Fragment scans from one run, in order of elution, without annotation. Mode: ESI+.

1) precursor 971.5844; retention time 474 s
219.1732 -- 138
219.2069 -- 81
477.1894 -- 76
527.4610 -- 104
537.3814 -- 125
538.4194 -- 89
556.5300 -- 89
619.3279 -- 94
695.3611 -- 78
829.4459 -- 82
830.4474 -- 95
857.4486 -- 229
858.4451 -- 321
859.4640 -- 115
860.4676 -- 108
861.4651 -- 105
868.5193 -- 130
869.5111 -- 342
870.5214 -- 81
895.4429 -- 95
895.4919 -- 121
896.4736 -- 133
896.4886 -- 94
896.5120 -- 216
897.5120 -- 999
898.5118 -- 661
898.6202 -- 79
899.5193 -- 287
914.5145 -- 91
915.5125 -- 185
938.5765 -- 92
954.5970 -- 117
955.5648 -- 81
969.5767 -- 87
969.6639 -- 94
971.5807 -- 209

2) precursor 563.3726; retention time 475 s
105.0672 -- 193
115.0156 -- 138
115.9717 -- 171
119.8990 -- 156
121.0985 -- 160
133.0862 -- 160
153.0897 -- 134
209.0920 -- 174
214.2580 -- 142
254.1608 -- 134
254.9260 -- 138
277.1657 -- 142
277.2088 -- 218
277.2552 -- 164
294.0767 -- 276
298.0390 -- 153
303.1599 -- 174
329.2350 -- 211
337.1073 -- 207
345.1504 -- 167
349.1666 -- 160
367.2505 -- 171
369.2251 -- 142
448.2465 -- 207
474.3372 -- 160
475.3651 -- 182
511.4529 -- 193
521.3805 -- 236
523.3641 -- 149
523.4188 -- 138
525.3702 -- 145
526.4056 -- 138
529.2590 -- 178
561.3963 -- 450
561.5161 -- 185
563.3749 -- 999

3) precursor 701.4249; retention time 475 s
133.0816 -- 480
149.0460 -- 435
186.0929 -- 344
191.1085 -- 383
191.1415 -- 272
228.1485 -- 260
230.0163 -- 253
241.0796 -- 344
246.1525 -- 292
258.1106 -- 298
261.1284 -- 298
271.2235 -- 292
278.0378 -- 350
283.1656 -- 292
314.0651 -- 253
331.1951 -- 253
338.2008 -- 305
348.2486 -- 318
397.1994 -- 350
411.2607 -- 337
418.2406 -- 305
445.3226 -- 266
469.2531 -- 266
496.2943 -- 260
585.4585 -- 292
588.3613 -- 266
622.5666 -- 266
627.4280 -- 253
645.3583 -- 999
646.3540 -- 500
675.4203 -- 298
676.9367 -- 266
698.9767 -- 298
699.0925 -- 285
699.4451 -- 513
701.4149 -- 993

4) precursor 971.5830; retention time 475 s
259.1703 -- 230
369.2062 -- 352
370.2103 -- 260
443.2401 -- 349
473.2547 -- 183
538.3801 -- 301
569.3467 -- 192
677.3612 -- 171
677.3952 -- 257
685.4283 -- 183
686.4310 -- 189
703.3945 -- 186
705.4366 -- 210
721.4205 -- 177
734.4313 -- 180
829.4593 -- 281
857.4401 -- 183
858.4155 -- 234
858.4622 -- 251
869.5159 -- 254
870.5332 -- 168
895.5018 -- 322
896.5121 -- 446
897.5144 -- 618
897.5830 -- 171
898.5081 -- 594
899.5192 -- 207
924.5574 -- 174
925.5720 -- 174
938.5858 -- 999
939.5873 -- 636
940.5810 -- 299
953.5734 -- 319
954.5741 -- 186
969.5352 -- 189
971.5825 -- 884

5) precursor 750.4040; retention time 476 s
117.0934 -- 89
136.0996 -- 95
177.0899 -- 89
227.1877 -- 74
351.0849 -- 150
374.2871 -- 79
383.1647 -- 79
389.0742 -- 74
412.2788 -- 83
441.2915 -- 76
450.1535 -- 88
455.0526 -- 89
467.3626 -- 96
487.1923 -- 118
489.1640 -- 118
517.2537 -- 89
521.2243 -- 101
573.2238 -- 81
631.4388 -- 93
632.4246 -- 76
654.3284 -- 103
655.7445 -- 103
656.3274 -- 100
664.4582 -- 96
693.3486 -- 339
694.3552 -- 160
695.3462 -- 189
696.3719 -- 133
707.4537 -- 145
709.3788 -- 967
710.3812 -- 999
711.3773 -- 867
712.3831 -- 277
713.3932 -- 116
713.4296 -- 98
750.4008 -- 95

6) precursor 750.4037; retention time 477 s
96.0774 -- 45
158.0597 -- 53
174.1463 -- 52
209.1296 -- 53
251.0890 -- 48
299.0262 -- 44
315.0497 -- 44
317.0388 -- 57
331.1410 -- 44
370.2434 -- 60
387.2047 -- 56
400.2042 -- 48
408.2555 -- 56
447.1595 -- 45
447.2571 -- 45
449.1491 -- 53
597.9645 -- 53
624.9631 -- 51
632.4230 -- 56
653.3111 -- 54
655.3051 -- 64
663.9401 -- 46
685.4374 -- 65
693.3425 -- 245
694.3556 -- 148
695.3362 -- 96
705.5016 -- 46
709.2601 -- 55
709.3823 -- 999
709.5337 -- 49
709.7065 -- 49
710.3817 -- 635
711.3785 -- 431
712.3788 -- 145
713.3779 -- 53
742.4941 -- 49

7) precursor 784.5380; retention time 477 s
74.9152 -- 125
92.9563 -- 140
120.0583 -- 122
122.0554 -- 147
122.0943 -- 999
123.0921 -- 306
124.0860 -- 394
125.0858 -- 156
133.0840 -- 177
145.0445 -- 156
175.1274 -- 140
219.1511 -- 144
243.9313 -- 134
251.7141 -- 140
320.8599 -- 140
327.0875 -- 159
345.2209 -- 134
376.1068 -- 131
384.1433 -- 159
439.1998 -- 144
469.4044 -- 147
487.4751 -- 144
495.2524 -- 144
496.3435 -- 140
537.3259 -- 147
551.3236 -- 376
561.3867 -- 147
600.0737 -- 128
607.3870 -- 168
608.3873 -- 150
643.3724 -- 128
685.4045 -- 147
780.5374 -- 156
781.2604 -- 159
781.4835 -- 140
781.9950 -- 144

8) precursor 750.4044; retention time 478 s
251.0862 -- 89
267.1187 -- 43
331.1385 -- 77
331.1634 -- 50
335.0728 -- 44
362.7632 -- 46
387.2084 -- 76
391.1139 -- 44
397.2507 -- 51
397.4252 -- 49
423.2824 -- 55
439.2070 -- 44
463.2961 -- 47
468.7959 -- 43
471.1495 -- 60
496.1432 -- 50
554.3624 -- 45
575.3788 -- 48
620.6259 -- 54
621.2409 -- 50
637.2695 -- 60
654.3150 -- 89
678.3144 -- 43
685.4518 -- 80
693.3459 -- 213
694.3432 -- 70
695.3439 -- 145
697.3459 -- 60
707.7545 -- 47
709.3802 -- 999
710.3813 -- 529
711.2906 -- 62
711.3716 -- 693
712.3817 -- 184
713.3749 -- 62
713.9866 -- 47

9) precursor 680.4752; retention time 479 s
132.0846 -- 67
135.0010 -- 76
147.1180 -- 79
251.0415 -- 77
281.1026 -- 77
284.1341 -- 66
307.1134 -- 77
314.0719 -- 73
321.3231 -- 79
327.0775 -- 101
329.0685 -- 66
344.2854 -- 74
351.2224 -- 64
362.3577 -- 71
364.2508 -- 66
383.1394 -- 324
384.1523 -- 69
403.1914 -- 74
404.7155 -- 73
439.1982 -- 494
440.2032 -- 222
479.4003 -- 70
495.2632 -- 999
496.2679 -- 392
497.2560 -- 116
551.3244 -- 649
552.3348 -- 236
602.3665 -- 76
607.3859 -- 414
608.3882 -- 246
657.0286 -- 94
663.4412 -- 200
664.4390 -- 77
677.4468 -- 143
677.9373 -- 66
678.9262 -- 73

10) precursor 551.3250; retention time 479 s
64.0671 -- 135
95.0091 -- 94
110.1208 -- 109
136.9576 -- 87
141.0499 -- 109
142.0492 -- 102
170.0935 -- 130
175.9605 -- 116
218.1913 -- 116
225.8962 -- 116
239.0841 -- 104
249.8446 -- 104
251.0920 -- 111
268.9010 -- 90
275.0918 -- 106
276.1326 -- 97
313.1696 -- 92
317.1446 -- 85
322.8519 -- 87
329.2779 -- 83
330.0115 -- 92
339.1602 -- 139
339.9524 -- 120
362.1986 -- 104
375.2036 -- 94
383.2888 -- 120
429.2903 -- 104
443.3881 -- 97
451.4079 -- 90
484.2761 -- 109
507.4005 -- 94
509.3829 -- 234
510.3701 -- 132
519.9271 -- 104
549.3633 -- 224
551.3245 -- 999

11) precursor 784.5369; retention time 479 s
78.0217 -- 77
106.0630 -- 66
107.0750 -- 99
118.0870 -- 69
122.0953 -- 999
123.0926 -- 125
124.0871 -- 152
125.0910 -- 76
173.0866 -- 62
219.2156 -- 54
242.8844 -- 54
243.9433 -- 54
314.0155 -- 56
337.0815 -- 59
346.7754 -- 51
439.2032 -- 61
459.2735 -- 69
459.7258 -- 64
495.2565 -- 72
495.2754 -- 82
551.3166 -- 65
569.2983 -- 57
607.3994 -- 105
608.3851 -- 96
663.4351 -- 100
663.4540 -- 105
664.4485 -- 74
683.0866 -- 69
701.3777 -- 84
737.9443 -- 71
740.7260 -- 64
781.5292 -- 107
782.5370 -- 74

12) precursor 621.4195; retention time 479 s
108.0814 -- 155
132.0914 -- 130
136.1133 -- 141
203.1342 -- 165
214.1588 -- 165
226.9504 -- 134
275.8780 -- 144
288.1338 -- 137
291.8689 -- 179
296.8202 -- 124
311.2887 -- 155
313.2013 -- 151
324.2553 -- 144
331.1659 -- 155
340.3546 -- 130
371.1626 -- 127
387.7164 -- 168
391.3068 -- 151
411.1393 -- 124
426.1085 -- 151
447.2908 -- 127
496.2984 -- 203
538.3867 -- 168
551.2475 -- 182
552.3773 -- 130
560.4100 -- 144
573.3516 -- 124
579.3531 -- 141
618.4214 -- 209
618.5748 -- 158
618.7580 -- 182
619.2730 -- 137
619.3956 -- 203
619.4499 -- 130
619.8923 -- 172
621.4178 -- 999

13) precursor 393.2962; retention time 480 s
97.1080 -- 136
106.0650 -- 165
107.0780 -- 154
111.9980 -- 236
120.0820 -- 168
133.0860 -- 104
141.0687 -- 136
143.0043 -- 179
149.0223 -- 999
150.0261 -- 90
156.9852 -- 200
157.9117 -- 115
171.0318 -- 183
178.1054 -- 233
182.9025 -- 93
187.0850 -- 186
201.1561 -- 90
216.8320 -- 115
239.8786 -- 150
252.9782 -- 107
267.0339 -- 107
267.1738 -- 107
272.2106 -- 172
273.2361 -- 100
274.2142 -- 129
281.1605 -- 261
281.1866 -- 136
294.1992 -- 158
305.1624 -- 100
308.7716 -- 93
321.0981 -- 118
339.2810 -- 90
344.3185 -- 147
388.4533 -- 140
391.3055 -- 132
393.2953 -- 308

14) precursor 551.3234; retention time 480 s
121.0961 -- 248
133.9093 -- 243
142.0610 -- 238
142.1583 -- 200
146.1129 -- 205
148.0681 -- 232
159.1070 -- 270
184.8918 -- 259
189.1652 -- 275
211.2095 -- 254
226.9473 -- 211
244.8517 -- 216
268.3015 -- 292
280.2255 -- 232
280.7055 -- 221
285.0035 -- 205
293.2032 -- 205
296.2408 -- 248
296.3401 -- 238
298.3296 -- 281
313.1834 -- 221
340.3303 -- 194
354.9246 -- 265
375.3151 -- 200
376.2102 -- 227
447.8203 -- 205
465.1311 -- 243
467.3788 -- 194
488.0674 -- 205
495.2876 -- 205
511.3846 -- 254
526.3546 -- 221
532.4821 -- 205
549.3259 -- 281
551.3227 -- 999

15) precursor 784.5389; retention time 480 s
58.0333 -- 46
107.0733 -- 122
122.0956 -- 896
123.0943 -- 109
124.0882 -- 141
125.0856 -- 77
141.1113 -- 47
156.0738 -- 53
166.9876 -- 46
252.8833 -- 56
301.1334 -- 90
310.1266 -- 54
321.6654 -- 46
374.7254 -- 49
375.3151 -- 55
383.1458 -- 63
393.2144 -- 46
393.2950 -- 999
394.3016 -- 236
395.2997 -- 83
413.2661 -- 522
414.2691 -- 135
424.2614 -- 61
439.2051 -- 142
495.2595 -- 163
496.2656 -- 90
551.3146 -- 113
607.3685 -- 94
607.3745 -- 85
607.3954 -- 90
663.4573 -- 63
664.4525 -- 61
685.4394 -- 84
686.4479 -- 46

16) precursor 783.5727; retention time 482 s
107.0718 -- 38
122.0959 -- 186
123.0960 -- 62
124.0864 -- 35
189.0146 -- 38
281.1729 -- 35
301.1383 -- 80
393.2958 -- 999
394.2971 -- 210
395.3007 -- 54
413.2644 -- 640
414.2668 -- 209
415.2689 -- 38
495.2672 -- 31
551.3218 -- 26

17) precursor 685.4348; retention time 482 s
685.1410 -- 5
685.4353 -- 999
685.5904 -- 5

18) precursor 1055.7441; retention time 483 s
281.1696 -- 21
393.2963 -- 611
394.2988 -- 159
395.3003 -- 35
685.4354 -- 999
686.4376 -- 480
687.4426 -- 120

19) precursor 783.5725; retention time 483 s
60.9019 -- 33
66.8872 -- 39
93.0560 -- 32
107.0725 -- 113
108.0794 -- 31
110.1084 -- 37
118.0926 -- 35
122.0246 -- 33
122.0707 -- 54
122.0964 -- 999
123.0943 -- 123
124.0857 -- 228
171.0025 -- 43
171.1336 -- 36
172.0748 -- 31
197.0784 -- 36
228.0043 -- 32
278.2702 -- 32
301.1314 -- 48
383.1511 -- 38
393.2949 -- 448
394.2988 -- 165
395.3085 -- 53
413.2654 -- 310
414.2700 -- 139
439.2026 -- 79
452.2841 -- 32
495.2595 -- 129
496.2620 -- 87
551.3270 -- 150
552.3320 -- 46
607.3985 -- 69
608.4041 -- 66
663.4267 -- 41
718.3581 -- 64
743.8071 -- 36

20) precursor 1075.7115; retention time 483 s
135.0936 -- 22
171.0008 -- 24
189.0149 -- 39
205.1164 -- 25
243.9684 -- 25
295.0708 -- 26
301.1381 -- 51
302.1489 -- 23
325.6836 -- 24
341.8858 -- 23
353.4194 -- 22
370.7757 -- 21
402.2531 -- 23
409.3337 -- 24
411.2970 -- 35
411.3504 -- 34
413.2644 -- 433
413.3947 -- 36
414.2653 -- 206
415.2097 -- 25
415.2695 -- 41
415.3060 -- 42
416.2729 -- 34
416.3623 -- 26
418.2203 -- 21
604.4939 -- 23
614.6413 -- 23
685.4333 -- 999
685.6177 -- 30
686.4354 -- 602
686.8951 -- 28
687.0568 -- 24
687.4393 -- 258
688.4360 -- 54
689.4557 -- 22
1071.7816 -- 24

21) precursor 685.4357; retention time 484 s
685.4348 -- 999

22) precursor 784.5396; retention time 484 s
85.0638 -- 24
88.0543 -- 21
107.0738 -- 42
108.0732 -- 21
121.0875 -- 23
122.0958 -- 999
123.0949 -- 111
124.0867 -- 223
125.0869 -- 25
383.1387 -- 56
384.1390 -- 31
393.2820 -- 25
439.2015 -- 90
440.1991 -- 33
473.5788 -- 24
495.2603 -- 101
496.2728 -- 61
522.3355 -- 20
551.3308 -- 93
552.3213 -- 34
553.3360 -- 21
607.3867 -- 60
614.1823 -- 28
663.4429 -- 27
664.4458 -- 25

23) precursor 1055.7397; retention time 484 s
117.0890 -- 138
138.1084 -- 108
149.0241 -- 132
164.9058 -- 108
184.8893 -- 113
223.0753 -- 124
226.9503 -- 111
275.7129 -- 175
281.0527 -- 124
299.0638 -- 108
325.9601 -- 135
341.2640 -- 119
348.1631 -- 124
377.1184 -- 146
379.2473 -- 135
381.7864 -- 108
390.2614 -- 119
391.3051 -- 235
391.7166 -- 124
392.2986 -- 132
393.3002 -- 624
393.3491 -- 119
395.1726 -- 149
395.3428 -- 119
395.8241 -- 127
396.3148 -- 113
397.2906 -- 175
398.2849 -- 124
495.2747 -- 167
685.4338 -- 999
686.4382 -- 467
687.4380 -- 170
846.5405 -- 122
853.6086 -- 113
888.0074 -- 122
1051.8851 -- 113

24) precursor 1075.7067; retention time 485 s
117.0890 -- 115
129.9885 -- 132
175.9579 -- 130
239.0965 -- 142
243.8782 -- 110
243.9341 -- 105
275.0424 -- 107
296.8581 -- 132
301.1377 -- 132
331.3834 -- 102
335.6908 -- 110
355.0638 -- 112
355.3301 -- 105
407.3405 -- 117
408.3636 -- 122
409.3353 -- 117
411.3114 -- 274
412.3080 -- 107
413.2648 -- 615
413.3319 -- 172
414.2756 -- 164
414.3601 -- 164
415.3057 -- 326
415.3889 -- 117
416.3098 -- 204
417.1992 -- 135
417.3127 -- 197
418.2972 -- 227
451.9581 -- 137
464.8828 -- 107
536.2048 -- 107
623.4657 -- 100
685.3204 -- 122
685.4382 -- 999
686.4391 -- 503
687.4366 -- 169

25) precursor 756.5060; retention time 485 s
60.0860 -- 280
94.0650 -- 835
96.0461 -- 203
122.0927 -- 203
136.1180 -- 280
158.1121 -- 261
190.1577 -- 212
200.1357 -- 261
252.8867 -- 208
253.0450 -- 241
314.2061 -- 232
319.0333 -- 256
383.1484 -- 203
423.7619 -- 208
462.1104 -- 227
492.1482 -- 217
495.2769 -- 352
497.2763 -- 251
551.3096 -- 222
630.2379 -- 203
648.4048 -- 285
648.4535 -- 246
677.4597 -- 198
685.4267 -- 618
686.4374 -- 545
686.4919 -- 217
687.4264 -- 425
688.4162 -- 270
691.9170 -- 222
692.4040 -- 314
696.3577 -- 217
697.3630 -- 198
712.3751 -- 999
713.3791 -- 246
714.3689 -- 241
738.6099 -- 217

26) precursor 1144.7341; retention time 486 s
481.2824 -- 297
482.2831 -- 95
685.4327 -- 999
686.4374 -- 558
687.4393 -- 128
688.4386 -- 24

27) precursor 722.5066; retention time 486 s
383.1396 -- 52
384.1413 -- 26
439.1998 -- 88
440.2055 -- 31
495.2644 -- 147
496.2655 -- 63
551.3250 -- 100
552.3314 -- 44
607.3881 -- 73
608.3946 -- 33
664.4464 -- 30
685.4318 -- 999
686.4382 -- 179

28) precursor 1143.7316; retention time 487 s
481.2830 -- 290
482.2855 -- 66
685.4346 -- 999
686.4371 -- 404
687.4432 -- 124

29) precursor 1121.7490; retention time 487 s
276.1327 -- 42
337.9774 -- 50
347.1717 -- 64
383.1447 -- 55
388.3517 -- 38
391.3029 -- 41
403.2350 -- 51
404.3193 -- 42
411.4260 -- 49
415.9235 -- 42
439.1996 -- 235
440.2101 -- 146
455.3875 -- 53
456.3267 -- 38
457.1945 -- 40
459.3013 -- 59
459.3806 -- 59
461.3774 -- 69
495.1040 -- 37
495.2651 -- 999
495.9394 -- 39
496.2652 -- 335
497.2701 -- 45
498.2691 -- 52
551.3253 -- 638
552.3271 -- 331
553.3337 -- 69
604.2292 -- 37
606.9967 -- 43
607.3865 -- 739
608.3948 -- 276
609.3944 -- 85
610.4138 -- 75
663.4510 -- 816
664.4562 -- 400
665.4567 -- 87

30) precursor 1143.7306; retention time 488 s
280.1828 -- 23
292.2095 -- 26
362.2901 -- 33
384.2447 -- 24
386.7888 -- 27
477.4261 -- 26
480.8882 -- 23
481.2800 -- 211
482.2930 -- 101
483.2940 -- 51
483.3638 -- 36
485.3748 -- 47
485.4223 -- 28
487.8970 -- 24
488.2752 -- 32
496.2858 -- 47
551.3319 -- 33
552.3300 -- 23
579.1288 -- 24
621.3907 -- 24
647.4783 -- 23
653.7736 -- 24
660.3908 -- 23
664.4485 -- 50
665.4590 -- 24
683.6027 -- 24
685.1976 -- 26
685.4329 -- 999
686.0522 -- 27
686.4330 -- 349
686.5209 -- 32
687.1929 -- 23
687.4393 -- 213
687.5320 -- 34
688.4443 -- 34
695.7501 -- 23

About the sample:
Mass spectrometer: maXis
Run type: standard
Dose: 10 µM
Extract: methanol
Dataset: NIH Pharmacologically Active Library
